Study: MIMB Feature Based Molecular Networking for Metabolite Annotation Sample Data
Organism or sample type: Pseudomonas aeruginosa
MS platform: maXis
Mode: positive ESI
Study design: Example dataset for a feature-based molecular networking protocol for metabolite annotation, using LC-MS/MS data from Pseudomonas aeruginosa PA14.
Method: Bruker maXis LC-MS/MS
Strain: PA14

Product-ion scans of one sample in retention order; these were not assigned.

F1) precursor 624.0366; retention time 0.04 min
477.9885:32 540.0062:113 558.0153:33 622.0284:999

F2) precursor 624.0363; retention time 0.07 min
477.9891:52 540.0065:113 558.0185:35 622.0294:999

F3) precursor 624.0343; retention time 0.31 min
477.9906:41 540.0066:105 558.0199:34 622.0293:999

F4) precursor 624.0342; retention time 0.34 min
477.9889:41 540.0055:106 558.0178:32 622.0286:999

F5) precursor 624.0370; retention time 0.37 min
477.9893:40 540.0054:110 558.0167:41 622.0294:999

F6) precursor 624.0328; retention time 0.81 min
477.9909:38 540.0066:111 558.0186:32 622.0289:999

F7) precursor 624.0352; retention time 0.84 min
477.9907:42 540.0068:109 558.0190:38 622.0291:999

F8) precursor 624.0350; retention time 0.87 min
475.9948:31 477.9894:42 540.0059:106 558.0175:38 622.0291:999

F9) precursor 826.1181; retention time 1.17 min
146.0601:42 188.0710:300 189.0753:73 205.0971:261 206.1004:33 622.0302:999 623.0315:133 624.0383:42

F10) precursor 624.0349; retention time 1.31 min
477.9892:51 540.0064:117 558.0168:31 622.0286:999

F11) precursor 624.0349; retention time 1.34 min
477.9895:41 540.0071:109 558.0164:42 622.0292:999

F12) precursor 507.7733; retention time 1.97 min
70.0662:55 199.1092:35 213.1240:59 217.1178:359 218.1220:67 226.1195:39 230.1151:49 237.1158:36 246.1219:33 266.1246:116 296.1590:86 314.1710:999 315.1741:108 328.1891:48 328.6841:65 337.1948:74 337.6923:32 342.1866:92 342.6852:50 345.1700:36 346.1508:36 351.1906:72 351.6915:32 363.1776:73 390.7078:42 391.2097:38 399.7175:57 400.2187:43 473.2270:46 474.2109:74 476.2612:124 477.2645:41 491.2346:57 498.7684:55 499.2666:33 507.7755:52

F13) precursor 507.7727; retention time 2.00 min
70.0667:58 217.1180:420 218.1210:47 246.1227:32 266.1250:102 296.1604:59 314.1711:999 315.1738:139 328.1882:67 328.6822:60 337.1935:54 342.1858:65 351.1902:77 363.1772:61 391.2063:38 399.7174:91 473.2268:43 474.2098:96 476.2617:118 477.2653:34 491.2372:67 498.7673:69 499.2692:35 507.7732:50

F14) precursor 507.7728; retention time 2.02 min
70.0663:75 195.1121:39 199.1080:32 217.1180:475 218.1216:56 246.1230:30 266.1248:131 296.1601:55 314.1708:999 315.1734:173 328.1890:57 328.6814:64 337.1923:56 342.1861:81 342.6849:34 345.1696:39 351.1915:72 351.6914:38 363.1777:82 390.7127:31 391.2073:44 399.7176:73 400.2177:40 473.2256:48 474.2118:136 475.2145:45 476.2625:143 491.2357:80 498.7685:71 499.2690:38 507.7730:56

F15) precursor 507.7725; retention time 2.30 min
70.0674:77 110.0713:36 126.0554:30 199.1082:41 213.1244:51 217.1187:415 218.1215:38 229.1555:60 235.1184:31 237.1186:37 246.1226:47 266.1232:104 296.1596:61 314.1712:999 315.1735:164 328.1896:65 328.6822:43 337.1924:78 342.1852:80 345.1688:34 351.1911:76 351.6961:41 363.1783:101 391.7060:37 392.1653:34 399.7169:60 400.2184:37 473.2275:56 474.2110:146 475.2134:32 476.2632:86 477.2648:36 491.2383:66 498.7672:95 507.7727:63

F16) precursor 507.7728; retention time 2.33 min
70.0659:170 126.0564:54 181.0958:112 199.1063:88 213.1231:154 217.1181:645 218.1218:58 229.1550:152 244.1376:55 245.0942:167 246.1249:56 263.1389:89 266.1228:127 296.1628:57 314.1707:999 315.1748:269 328.1819:80 328.6834:101 329.1780:59 337.1936:96 342.1853:92 346.1498:63 351.1935:113 363.1799:56 391.6974:61 392.1631:185 400.2162:64 446.2154:74 473.2289:125 474.2103:181 476.2623:159 477.2724:52 491.2364:101 498.7693:104 499.2627:59 507.7700:78

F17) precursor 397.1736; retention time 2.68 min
70.0679:262 86.0983:354 87.1009:106 120.0806:267 136.0773:152 139.0880:99 195.0743:108 197.1309:120 201.1266:111 213.0900:120 217.1306:142 229.1544:397 239.1130:157 257.1136:99 259.1064:120 266.1201:101 267.1072:109 296.1473:397 297.1170:354 301.1404:108 318.1156:101 326.1379:105 338.6772:112 341.1345:281 353.6563:391 354.1613:179 364.1169:185 365.1165:122 367.1823:119 381.1475:120 382.1328:142 382.1724:208 388.1638:103 390.1402:105 395.1651:131 397.1722:999

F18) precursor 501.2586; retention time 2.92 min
70.0664:38 86.0978:43 133.0612:59 136.0765:53 155.0809:34 183.1493:69 213.0870:109 217.1355:51 230.1139:999 231.1163:126 232.1216:51 233.1334:43 261.1250:90 263.1403:32 337.2282:90 338.2267:40 365.2182:92

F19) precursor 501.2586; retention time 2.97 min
70.0672:82 133.0604:69 136.0745:36 155.0799:60 183.1497:71 185.1656:43 213.0875:135 230.1135:999 231.1170:149 233.1279:34 252.1333:44 261.1218:32 337.2245:90 365.2175:100

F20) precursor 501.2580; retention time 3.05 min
70.0664:81 133.0606:48 155.0816:41 183.1492:53 213.0865:134 229.1542:67 230.1130:999 231.1167:102 233.1292:32 337.2239:102 365.2192:101

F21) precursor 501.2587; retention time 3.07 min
70.0665:73 133.0606:47 155.0818:32 183.1500:54 213.0869:114 230.1132:999 231.1158:81 252.1339:38 261.1226:36 337.2233:115 365.2183:90 408.1931:34

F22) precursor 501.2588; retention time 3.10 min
70.0666:74 120.0808:37 133.0610:54 155.0819:50 183.1488:45 213.0867:132 230.1131:999 231.1161:92 233.1292:31 261.1236:50 337.2238:104 365.2171:77

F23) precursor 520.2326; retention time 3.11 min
116.0709:60 213.1228:38 229.1539:57 230.1123:37 245.1278:29 261.1184:38 263.1372:27 272.1386:28 308.1277:35 391.6829:113 392.1791:106 393.1808:32 394.1902:64 422.2002:37 430.1910:78 438.6986:56 439.2133:37 439.7064:28 440.2101:28 454.2090:50 462.7188:48 463.2102:124 463.7098:110 464.2259:45 475.7268:463 476.2298:295 476.7329:62 489.7242:29 511.7191:687 512.2209:489 512.7242:92 513.2338:90 513.7283:71 514.2422:29 514.7281:30 520.2318:999

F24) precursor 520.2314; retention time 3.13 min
116.0699:35 136.0767:65 169.1312:40 213.1223:39 233.1346:39 274.1074:40 338.6869:38 381.6810:36 391.6830:200 392.1895:106 394.1992:68 394.6949:60 430.1888:41 430.6799:37 432.2063:49 438.7035:121 439.2064:57 454.2058:73 454.7141:50 462.7177:74 463.2139:211 463.7171:127 466.7186:47 467.2160:62 467.7378:35 475.7289:627 476.2292:312 476.7322:177 498.2199:72 511.7216:911 512.2209:362 512.7253:156 513.2323:114 513.7337:94 514.7379:43 520.2312:999

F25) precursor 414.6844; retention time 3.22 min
70.0668:79 86.0978:224 96.0553:151 116.0699:130 129.0938:62 136.0742:270 137.0780:90 147.0480:88 148.0762:49 154.1702:61 165.0602:55 168.0939:55 179.0461:50 197.1278:67 229.1543:66 265.1195:62 303.0326:71 304.1603:51 305.1199:64 308.9815:54 310.9659:61 331.2101:72 333.1563:369 333.6558:246 333.9879:73 338.1454:91 341.2430:90 343.2341:79 358.1410:646 359.1039:50 359.1470:70 361.1545:84 375.6801:54 377.2024:85 406.1923:70 414.6858:999

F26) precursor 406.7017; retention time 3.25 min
71.0658:33 91.0558:55 116.0716:77 119.0498:102 136.0756:999 137.0799:92 138.0808:37 147.0466:100 155.0806:67 203.1050:39 217.1347:50 221.1379:36 223.0891:32 225.0929:40 229.1552:125 233.1321:45 245.1319:88 253.1040:40 261.1203:33 269.1309:38 286.1778:55 292.1268:68 309.1627:31 325.1717:365 325.6714:41 350.6642:46 383.2318:109 384.2422:56 394.1922:32 406.7007:100

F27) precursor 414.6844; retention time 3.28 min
86.0961:158 115.0930:44 116.0722:61 136.0748:429 158.9675:63 159.0908:72 217.1320:61 223.0847:41 271.1464:41 271.9612:48 276.8014:63 277.1138:56 280.1144:42 285.1300:72 295.1925:51 310.1503:61 312.1330:45 313.1300:47 313.1572:61 313.2127:50 315.1136:43 324.1425:51 333.1532:245 333.6533:340 334.1515:78 355.3143:51 358.0735:42 358.1411:764 359.1469:84 360.2021:42 361.1599:43 368.0911:66 389.2829:48 412.6622:41 414.6850:999

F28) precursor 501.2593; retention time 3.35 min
70.0669:185 86.0982:87 120.0722:45 133.0603:70 155.0841:50 182.0776:44 183.1496:80 213.0851:194 217.0964:44 217.1350:70 226.1569:51 229.1539:97 230.1129:999 231.0990:47 231.1166:108 245.1246:130 263.1439:48 269.1374:59 301.1880:47 305.0504:57 305.1408:48 329.1720:70 337.2191:165 352.1565:70 357.1773:50 365.2195:88 380.1328:50 387.2074:62 399.2043:105 401.1567:54 408.1907:111 414.1826:47 414.6849:60 425.0667:45 443.2208:72 485.7359:48

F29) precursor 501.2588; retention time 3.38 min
70.0673:139 116.0712:124 133.0608:96 143.1221:70 147.1196:92 155.0883:71 183.1508:82 213.0889:186 213.1089:68 215.1388:120 216.0908:86 229.1582:128 230.1132:999 231.1080:113 239.1083:82 245.1312:88 247.1597:68 252.1361:138 261.0974:70 261.1284:89 312.1732:77 330.1709:79 334.1769:70 336.1440:114 337.2248:185 359.1918:74 365.2189:97 366.2191:138 366.9792:110 399.2058:75 402.1978:75 420.6963:70 435.2387:71 456.7193:149 465.2288:85 484.2110:86

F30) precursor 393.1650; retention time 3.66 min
86.0953:66 133.0920:66 145.0796:50 157.0730:50 160.0802:54 178.0278:51 188.1431:73 231.1550:77 245.1676:54 266.1150:98 267.1059:75 271.1078:54 275.1176:86 277.1579:52 284.9756:57 289.9885:81 291.1505:50 295.1965:56 300.9834:60 306.0882:51 320.0064:66 334.9138:62 337.6521:126 339.2002:59 341.7012:55 370.1620:60 384.1649:54 385.1656:52 386.1608:81 393.1622:999

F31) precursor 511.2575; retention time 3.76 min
70.0667:133 130.0656:65 131.0747:60 158.0829:63 162.0924:68 186.0869:58 207.0564:103 208.0647:56 219.1034:54 221.0555:80 225.9134:56 227.1179:879 228.1203:220 229.1241:65 229.1546:203 231.1012:55 240.0928:57 243.0264:51 244.1178:63 251.2133:63 255.1140:999 256.1215:86 263.1445:58 269.0293:65 276.0267:67 283.1119:167 292.1215:69 305.1661:60 310.1093:63 314.1561:52 314.9461:55 335.0206:54 341.0674:74 373.2124:58 380.1824:52 456.1969:54

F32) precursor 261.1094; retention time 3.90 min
84.9596:47 95.0091:68 98.9754:999 99.0829:55 99.9753:56 104.9919:65 105.0694:46 106.0059:60 107.0081:55 127.9933:79 132.0425:46 134.0582:47 143.9574:47 144.0501:61 145.0228:46 145.0778:74 146.0635:83 147.0633:79 156.9762:48 160.9841:44 161.0779:48 174.0572:67 175.0671:69 186.0587:135 198.9776:44 200.0601:77 203.0448:54 216.0700:46 217.0734:56 221.9927:52 228.9311:45

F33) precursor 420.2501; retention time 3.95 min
70.0663:74 84.0821:667 92.0516:57 97.0764:38 98.9780:95 120.0446:999 121.0455:96 128.0730:106 129.1032:166 130.0878:569 138.9841:46 147.1131:250 148.0399:91 149.0239:41 160.9960:38 192.1009:44 207.1347:40 210.1854:124 213.1076:73 214.9586:42 225.1968:50 248.9523:39 251.1356:46 258.1235:75 259.1044:47 266.1458:42 269.1774:54 275.0068:40 276.1319:84 289.0043:56 294.1443:144 295.1970:141 296.2036:65 313.2068:54 323.2205:49 420.2453:98

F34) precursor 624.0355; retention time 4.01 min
477.9903:50 540.0068:125 558.0178:35 622.0294:999

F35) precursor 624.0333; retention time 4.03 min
477.9906:43 540.0068:101 558.0173:37 622.0291:999

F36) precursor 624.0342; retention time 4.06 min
475.9950:34 477.9895:37 540.0076:110 558.0156:44 622.0293:999 624.0350:31

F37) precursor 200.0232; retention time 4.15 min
67.0563:76 84.9611:157 98.9758:999 99.9799:46 101.0070:83 104.0520:61 112.0263:48 114.9498:117 115.9628:68 116.9796:113 119.0072:48 120.9539:48 122.9530:51 124.1132:50 127.0578:59 128.9850:55 142.9556:155 153.0248:58 158.9679:105 159.0702:45 160.9620:51 168.0701:146 169.0753:178

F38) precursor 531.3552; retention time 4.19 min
93.0688:16 107.0699:15 110.0697:39 115.0744:15 135.1195:19 153.1349:37 157.0159:19 158.0255:17 193.9577:16 194.0717:15 197.0770:17 207.1250:22 229.1548:15 235.1189:430 236.1215:76 237.1264:27 261.2194:15 264.0885:16 293.1201:15 294.0941:16 298.2258:15 301.0491:20 326.1128:15 330.9355:16 340.1227:15 406.3065:30 407.3162:31 443.2623:15 458.3473:18 488.9332:15 494.9991:16 500.2603:23 503.3562:22 513.3477:22 515.3531:20 531.3542:999

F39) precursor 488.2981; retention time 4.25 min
95.0844:52 98.0219:45 98.9749:47 111.0785:51 120.0774:44 133.9619:45 136.0763:47 143.0051:51 160.1082:41 171.0482:42 175.0410:52 177.1135:40 206.9443:46 239.1029:78 257.1792:61 258.8791:46 260.0453:42 269.0227:49 276.8930:97 279.0478:74 294.1155:48 297.1905:60 313.2048:48 323.2222:48 331.9531:52 349.0450:52 357.1063:41 366.9189:46 376.2022:48 381.6942:42 400.9960:48 402.6683:44 413.2666:144 444.1746:42 470.2924:113 488.2954:999

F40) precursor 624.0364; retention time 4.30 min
393.9691:31 475.9946:31 477.9899:47 540.0056:114 558.0189:39 622.0287:999
